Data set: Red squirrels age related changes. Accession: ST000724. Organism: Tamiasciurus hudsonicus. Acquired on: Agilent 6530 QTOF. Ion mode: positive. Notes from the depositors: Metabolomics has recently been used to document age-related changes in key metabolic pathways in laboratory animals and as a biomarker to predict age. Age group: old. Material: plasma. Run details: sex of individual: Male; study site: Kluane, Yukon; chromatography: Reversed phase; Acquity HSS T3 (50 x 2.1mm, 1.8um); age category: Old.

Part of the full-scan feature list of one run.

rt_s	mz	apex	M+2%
994	193.121	3.3e3	-
996	271.191	4.1e3	-
996	293.174	9.7e3	-
997	235.168	3.2e3	-
998	313.164	8.3e3	-
998	143.960	6.8e3	-
998	451.195	3.1e3	-
998	404.208	1.4e4	7
998	405.210	4.2e3	-
998	139.966	3.1e3	-
1000	355.244	3.4e3	-
1000	267.155	3.7e3	-
1001	201.182	3.4e3	-
1001	223.168	1.1e4	-
1001	439.197	4.0e3	-
1002	237.181	1.8e4	-
1002	283.197	9.0e3	-
1002	318.227	7.8e3	-
1002	535.252	7.5e3	18
1002	265.182	6.8e3	-
1002	648.338	5.5e3	-
1002	339.153	5.1e3	-
1002	459.239	3.9e3	-
1003	170.079	3.5e3	-
1003	167.078	4.0e3	-
1003	146.565	3.9e3	-
1004	213.150	9.3e3	-
1004	356.222	5.7e3	-
1005	263.129	1.9e4	-
1005	281.172	6.2e3	-
1005	271.088	4.5e3	-
1005	241.180	4.1e3	-
1005	389.231	4.0e3	-
1005	240.068	3.2e3	-
1006	401.247	1.6e4	11
1007	194.118	1.3e4	-
1007	277.145	4.5e3	-
1008	303.158	5.2e3	-
1009	201.185	5.1e3	-
1009	295.189	1.2e4	-
1009	197.095	3.9e3	-
1009	661.356	3.9e3	-
1010	369.225	4.5e3	-
1010	603.352	3.6e3	-
1011	97.969	6.4e3	-
1011	342.264	5.4e3	-
1012	221.153	4.1e3	-
1013	257.175	9.4e3	-
1013	497.288	3.7e3	-
1013	239.164	8.3e3	-
1013	235.133	7.3e3	-
1014	281.173	1.0e4	-
1014	477.249	9.8e3	-
1014	257.116	3.7e3	-
1014	317.208	3.3e3	-
1014	517.241	4.3e3	20
1015	168.983	3.0e3	-
1015	249.151	3.5e3	-
1016	533.241	3.1e3	-
1017	353.229	1.1e4	-
1018	288.290	7.2e3	-
1020	169.159	1.4e4	-
1020	398.105	3.8e3	-
1021	362.219	1.2e4	8
1021	192.074	7.9e3	-
1021	327.182	7.3e3	-
1021	143.961	7.2e3	-
1021	399.111	4.4e3	-
1021	429.146	3.3e3	-
1021	255.159	5.7e3	-
1023	592.370	5.1e3	13
1023	313.182	4.8e3	-
1025	479.265	7.9e3	-
1026	329.128	1.9e4	-
1026	162.579	1.4e4	-
1026	327.198	9.7e3	-
1026	511.325	8.2e3	-
1026	142.065	9.2e3	-
1026	121.100	6.0e3	-
1026	167.108	5.5e3	-
1026	262.201	4.1e3	-
1026	149.095	3.5e3	-
1027	163.087	5.7e3	-
1027	270.215	4.7e3	-
1027	251.188	3.5e3	-
1028	235.133	6.4e3	-
1028	299.201	3.6e3	-
1028	266.108	3.3e3	-
1028	289.141	6.1e3	-
1028	167.140	3.1e3	-
1029	185.153	3.7e3	-
1029	502.248	3.5e3	-
1029	233.152	3.2e3	-
1029	517.244	3.1e3	-
1030	201.184	4.7e3	-
1030	223.166	8.0e3	-
1030	167.013	5.6e3	-
1030	347.219	3.5e3	-
1031	552.338	4.5e3	-
1031	274.275	1.4e4	-
